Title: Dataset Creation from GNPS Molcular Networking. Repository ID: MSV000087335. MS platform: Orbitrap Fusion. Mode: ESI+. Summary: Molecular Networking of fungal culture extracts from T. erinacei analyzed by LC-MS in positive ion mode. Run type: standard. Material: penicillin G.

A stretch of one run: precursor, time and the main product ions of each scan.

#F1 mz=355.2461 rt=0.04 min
109.096:8.1
127.163:75.3
137.114:14.8
155.143:100.0
156.150:5.5

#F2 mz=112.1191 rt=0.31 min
57.965:7.7
71.024:16.8
83.083:11.6
84.976:100.0

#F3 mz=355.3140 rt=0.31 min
109.103:12.1
127.135:74.1
128.126:9.2
137.098:6.5
155.075:100.0
156.081:5.9

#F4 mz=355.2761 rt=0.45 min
137.115:10.3
155.131:100.0
156.121:9.5

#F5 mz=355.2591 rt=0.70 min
109.066:7.8
127.061:89.2
128.109:5.4
137.111:12.2
155.175:100.0
156.117:9.0

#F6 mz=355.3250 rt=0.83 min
109.056:13.2
127.099:68.8
137.132:13.3
155.107:100.0
156.122:7.6

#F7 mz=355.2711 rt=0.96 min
109.086:11.1
127.056:77.1
137.181:11.4
155.097:100.0
156.194:6.4

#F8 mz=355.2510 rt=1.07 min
109.137:8.7
127.067:98.5
137.112:13.8
155.105:100.0

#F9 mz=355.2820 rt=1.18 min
127.077:87.8
128.100:9.6
137.141:8.6
155.096:100.0
156.119:5.8

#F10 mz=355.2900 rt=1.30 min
109.084:7.9
127.104:91.8
137.099:4.5
155.137:100.0
156.069:12.1

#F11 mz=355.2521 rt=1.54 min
108.975:6.8
127.093:73.8
128.052:4.8
137.138:11.0
155.063:100.0
156.080:6.4

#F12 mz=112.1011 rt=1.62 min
58.036:6.4
71.024:19.1
83.075:11.5
84.997:100.0

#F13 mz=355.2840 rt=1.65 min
127.100:79.8
137.152:11.5
155.076:100.0
156.071:8.0

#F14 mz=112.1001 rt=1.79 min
58.011:5.8
71.055:15.5
85.032:100.0

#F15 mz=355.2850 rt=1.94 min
109.114:8.9
127.147:83.6
155.131:100.0

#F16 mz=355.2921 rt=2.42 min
109.070:12.0
127.067:86.9
137.126:11.1
155.126:100.0
156.016:6.1

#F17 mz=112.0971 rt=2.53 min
57.951:6.0
70.995:18.6
82.978:11.6
85.057:100.0

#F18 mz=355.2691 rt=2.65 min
109.146:8.0
127.032:93.6
155.029:100.0

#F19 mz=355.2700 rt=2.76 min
109.084:12.1
127.110:72.3
128.108:4.7
137.116:11.2
155.085:100.0
155.913:9.4

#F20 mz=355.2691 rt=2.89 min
109.084:7.8
127.161:87.4
137.097:10.3
155.132:100.0
156.070:6.4

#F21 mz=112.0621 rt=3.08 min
57.990:6.2
71.024:17.2
83.069:10.1
85.069:100.0

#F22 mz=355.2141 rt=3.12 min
109.085:13.5
127.042:80.1
128.018:7.7
137.138:12.0
155.059:100.0

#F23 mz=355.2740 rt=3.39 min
109.043:10.8
127.123:80.7
137.090:9.5
155.114:100.0
155.979:7.9

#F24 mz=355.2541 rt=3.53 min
109.140:9.0
127.124:69.4
137.110:11.1
155.106:100.0

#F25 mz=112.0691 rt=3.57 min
57.981:7.7
71.014:18.0
83.043:10.0
85.087:100.0

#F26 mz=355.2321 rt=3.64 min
109.116:10.2
127.096:89.3
128.126:4.1
137.166:13.2
155.122:100.0
156.009:7.9

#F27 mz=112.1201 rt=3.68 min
57.938:6.5
70.963:19.0
83.045:11.5
85.064:100.0

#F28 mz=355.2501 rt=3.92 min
109.070:9.1
127.051:62.8
137.083:16.5
155.142:100.0
156.052:6.1

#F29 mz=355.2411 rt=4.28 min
109.128:6.3
127.120:80.9
137.141:15.6
155.099:100.0
156.104:5.1

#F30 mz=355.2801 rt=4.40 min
109.131:9.3
127.093:79.6
137.154:13.3
155.089:100.0
156.083:6.8

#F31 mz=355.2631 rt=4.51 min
127.094:67.8
137.154:10.8
155.112:100.0
156.089:9.0

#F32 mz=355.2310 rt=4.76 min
109.081:10.4
127.078:78.8
128.033:5.9
137.139:21.0
155.104:100.0
156.106:5.6

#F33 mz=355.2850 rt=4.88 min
109.078:9.1
127.102:83.4
128.053:5.5
155.102:100.0
156.104:4.2

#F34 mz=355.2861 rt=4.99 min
127.124:91.9
127.936:7.2
137.102:4.9
155.081:100.0
156.022:10.5

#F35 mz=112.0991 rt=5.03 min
57.929:6.3
70.992:19.8
83.027:13.5
85.061:100.0

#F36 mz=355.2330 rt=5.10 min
109.121:7.6
127.032:77.8
137.153:12.1
155.149:100.0
156.071:8.0

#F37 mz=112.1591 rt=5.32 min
58.034:6.8
71.033:20.8
82.974:12.1
85.064:100.0

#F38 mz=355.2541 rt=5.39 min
109.102:12.1
127.124:85.1
155.122:100.0

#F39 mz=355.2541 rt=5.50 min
109.014:8.9
127.114:72.9
137.149:13.3
155.148:100.0
156.074:6.1

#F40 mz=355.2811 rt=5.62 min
109.122:11.6
127.106:76.2
137.132:10.8
155.114:100.0
156.059:7.8

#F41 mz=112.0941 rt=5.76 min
57.969:7.9
71.017:22.9
82.992:10.9
85.076:100.0

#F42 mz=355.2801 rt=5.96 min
109.148:7.6
127.096:80.9
128.142:4.3
137.104:8.8
155.077:100.0
156.008:10.4

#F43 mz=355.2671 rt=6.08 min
109.063:9.3
128.091:6.7
137.135:10.1
155.125:100.0
156.084:6.9

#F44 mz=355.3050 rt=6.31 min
127.110:80.9
128.085:10.0
155.157:100.0
156.021:9.1

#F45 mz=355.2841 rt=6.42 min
127.124:100.0
128.105:5.2
137.108:15.8
155.165:98.0
156.102:4.4

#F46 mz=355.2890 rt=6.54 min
109.104:13.2
127.097:73.2
128.065:4.9
137.098:8.4
155.075:100.0
156.025:6.4

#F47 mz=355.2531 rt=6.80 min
127.101:92.5
155.100:100.0
156.067:8.1

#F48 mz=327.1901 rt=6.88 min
133.092:100.0
133.965:4.6
177.106:57.0
221.096:25.4
239.106:20.3
283.128:24.9
284.075:5.8
309.066:20.9

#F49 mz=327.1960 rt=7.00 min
133.088:100.0
134.096:4.7
177.085:52.8
221.119:21.6
239.074:21.6
265.026:5.2
283.108:16.3
284.057:4.3
309.089:13.1
313.049:5.2

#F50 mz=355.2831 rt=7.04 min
109.031:13.2
127.066:66.4
128.138:6.1
137.166:11.6
155.120:100.0
156.059:7.3

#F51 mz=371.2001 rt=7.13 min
133.050:100.0
177.063:85.6
178.091:4.8
221.089:27.9
239.262:7.0
265.194:19.0
283.120:34.2
284.256:4.1
309.071:5.3
327.180:42.2
353.115:20.3
